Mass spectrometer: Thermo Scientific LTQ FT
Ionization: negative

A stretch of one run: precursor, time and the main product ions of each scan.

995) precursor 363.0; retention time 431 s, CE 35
# Ion m/z,abundance
190.9,100
258.9,9
344.9,5

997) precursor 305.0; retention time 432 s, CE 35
# Ion m/z,abundance
115.0,8
132.9,100
244.9,17

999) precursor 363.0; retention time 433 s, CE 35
# Ion m/z,abundance
191.0,100
192.0,5
259.0,9
344.9,6

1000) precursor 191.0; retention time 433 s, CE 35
# Ion m/z,abundance
110.9,100
111.9,6
172.9,26

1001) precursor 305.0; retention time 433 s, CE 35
# Ion m/z,abundance
114.9,8
132.9,100
134.0,5
245.0,17

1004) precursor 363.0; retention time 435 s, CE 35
# Ion m/z,abundance
190.9,100
192.0,5
259.0,8
345.0,5

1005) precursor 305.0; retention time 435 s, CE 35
# Ion m/z,abundance
115.0,7
132.9,100
133.9,5
244.9,20

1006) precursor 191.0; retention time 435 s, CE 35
# Ion m/z,abundance
110.9,100
111.9,5
172.8,29

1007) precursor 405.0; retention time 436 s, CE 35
# Ion m/z,abundance
190.9,100
191.9,6
386.9,11

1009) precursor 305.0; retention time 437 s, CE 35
# Ion m/z,abundance
114.9,8
132.9,100
244.9,18

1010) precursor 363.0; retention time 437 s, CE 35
# Ion m/z,abundance
190.9,100
192.0,5
258.9,9
345.0,7

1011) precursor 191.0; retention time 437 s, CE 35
# Ion m/z,abundance
110.9,100
112.0,5
172.9,27

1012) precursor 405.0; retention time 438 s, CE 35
# Ion m/z,abundance
190.9,100
191.9,6
386.9,15

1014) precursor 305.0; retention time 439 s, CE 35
# Ion m/z,abundance
115.0,9
132.9,100
245.0,19

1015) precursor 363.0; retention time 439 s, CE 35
# Ion m/z,abundance
190.9,100
192.0,6
259.0,8
345.0,7

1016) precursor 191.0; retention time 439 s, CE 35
# Ion m/z,abundance
110.9,100
112.0,5
172.9,25

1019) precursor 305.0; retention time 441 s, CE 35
# Ion m/z,abundance
115.0,7
132.9,100
244.9,22

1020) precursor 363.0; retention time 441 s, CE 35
# Ion m/z,abundance
190.9,100
258.8,10
344.9,8

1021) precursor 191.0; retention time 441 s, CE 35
# Ion m/z,abundance
110.9,100
111.9,6
172.9,33

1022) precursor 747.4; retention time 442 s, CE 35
# Ion m/z,abundance
397.0,4
404.7,19
424.9,12
479.4,5
520.0,5
524.7,7
526.0,13
527.2,7
553.8,5
557.1,5
566.8,11
598.7,9
601.9,6
610.2,9
611.7,76
612.8,100
613.7,33
655.9,7
656.6,4
659.4,6
701.0,5
714.7,7
728.9,9

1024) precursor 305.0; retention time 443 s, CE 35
# Ion m/z,abundance
114.9,7
132.9,100
244.9,23

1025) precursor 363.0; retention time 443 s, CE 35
# Ion m/z,abundance
190.9,100
258.8,9
344.9,7

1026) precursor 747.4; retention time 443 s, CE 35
# Ion m/z,abundance
396.6,13
463.2,4
479.1,7
523.8,7
527.0,7
564.6,8
598.3,6
599.2,6
611.5,63
612.8,100
614.0,14
657.0,5
660.5,8
661.4,10
665.4,7
686.5,7
691.8,4
699.5,8
700.8,6
703.8,7
728.7,6

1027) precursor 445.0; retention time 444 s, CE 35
# Ion m/z,abundance
288.9,21
310.9,100
311.9,7

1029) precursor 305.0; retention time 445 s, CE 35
# Ion m/z,abundance
115.0,8
132.9,100
244.9,23

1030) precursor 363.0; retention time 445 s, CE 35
# Ion m/z,abundance
191.0,100
191.9,6
259.0,11
344.9,6

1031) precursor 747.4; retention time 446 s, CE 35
# Ion m/z,abundance
348.9,4
366.6,9
403.8,9
405.0,9
442.6,6
508.8,5
522.5,5
540.8,6
556.9,7
562.7,4
566.9,12
592.4,4
593.0,6
598.9,5
608.1,9
610.6,6
611.8,79
612.7,100
614.0,18
625.3,6
644.8,4
648.7,8
661.9,7
665.1,6
700.7,13
701.7,6
711.0,8
726.6,5

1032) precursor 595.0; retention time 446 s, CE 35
# Ion m/z,abundance
458.8,4
460.1,15
460.8,100
461.9,5

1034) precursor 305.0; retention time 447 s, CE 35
# Ion m/z,abundance
115.0,6
132.9,100
244.9,22

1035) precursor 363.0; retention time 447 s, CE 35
# Ion m/z,abundance
190.9,100
192.0,4
258.8,9
344.9,7

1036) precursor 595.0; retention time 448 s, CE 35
# Ion m/z,abundance
458.9,5
460.7,100
461.7,5

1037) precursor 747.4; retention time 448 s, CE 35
# Ion m/z,abundance
403.8,6
404.8,10
478.7,5
525.0,8
527.4,5
565.7,12
566.7,7
567.8,5
610.6,15
611.7,49
612.7,100
613.5,7
614.5,8
655.7,12
656.7,5
687.0,11
699.4,7
701.7,11
702.4,5

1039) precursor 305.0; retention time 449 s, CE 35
# Ion m/z,abundance
114.9,7
133.0,100
134.0,5
244.8,22

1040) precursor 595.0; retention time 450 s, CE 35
# Ion m/z,abundance
460.7,100

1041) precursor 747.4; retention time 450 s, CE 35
# Ion m/z,abundance
344.8,4
405.1,5
428.7,5
525.8,6
566.8,5
599.0,5
611.0,10
611.8,60
612.7,100
613.8,12
655.9,7
665.5,6
666.5,5
681.2,6
701.4,12

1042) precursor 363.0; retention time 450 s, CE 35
# Ion m/z,abundance
190.9,100
191.9,5
258.9,10
327.0,5
344.8,8

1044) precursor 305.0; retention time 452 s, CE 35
# Ion m/z,abundance
114.9,8
132.9,100
134.0,4
244.9,25

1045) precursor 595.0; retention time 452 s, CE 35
# Ion m/z,abundance
458.8,5
460.6,100
461.7,6

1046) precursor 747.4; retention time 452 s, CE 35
# Ion m/z,abundance
439.0,4
521.1,5
526.0,8
526.7,8
566.1,7
591.3,4
603.5,4
610.6,4
611.8,61
612.7,100
613.6,14
623.7,6
640.6,6
650.1,4
657.8,5
664.9,7
699.9,17
700.6,5
701.7,6
728.5,5

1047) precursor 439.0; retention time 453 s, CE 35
# Ion m/z,abundance
304.9,100
306.0,8

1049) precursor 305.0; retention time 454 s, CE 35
# Ion m/z,abundance
114.8,7
132.9,100
133.9,4
244.9,25

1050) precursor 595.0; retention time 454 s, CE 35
# Ion m/z,abundance
459.6,9
460.7,100

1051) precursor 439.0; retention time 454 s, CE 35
# Ion m/z,abundance
304.9,100
306.0,9

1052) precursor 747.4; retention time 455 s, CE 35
# Ion m/z,abundance
367.0,5
375.0,6
399.0,5
404.9,9
431.1,5
445.9,5
521.6,6
553.9,5
563.3,6
566.9,12
599.5,4
600.8,7
611.7,84
612.7,100
613.7,42
655.8,14
656.7,4
660.2,5
662.1,8
665.7,8
667.1,5
700.8,7
704.0,5
710.7,9
726.7,7

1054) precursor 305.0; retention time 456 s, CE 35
# Ion m/z,abundance
114.9,8
132.9,100
244.9,28

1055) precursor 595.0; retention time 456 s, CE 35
# Ion m/z,abundance
460.7,100

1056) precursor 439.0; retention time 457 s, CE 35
# Ion m/z,abundance
304.9,100
305.9,8

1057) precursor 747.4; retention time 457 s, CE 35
# Ion m/z,abundance
311.1,4
404.4,10
524.2,5
526.4,10
527.1,5
528.1,8
610.3,4
611.5,39
612.7,100
613.8,10
629.1,6
655.3,7
661.3,11
701.8,8
729.2,10

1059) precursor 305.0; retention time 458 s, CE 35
# Ion m/z,abundance
115.0,8
133.0,100
134.0,5
244.9,29

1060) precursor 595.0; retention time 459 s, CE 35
# Ion m/z,abundance
460.6,100

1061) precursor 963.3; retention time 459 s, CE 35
# Ion m/z,abundance
424.1,5
506.9,9
524.8,9
525.8,6
599.6,4
625.7,6
668.0,62
669.2,10
710.0,100
711.1,18
727.7,12
728.9,7
753.7,4
807.4,4
826.6,6
827.6,38
828.7,23
829.4,5
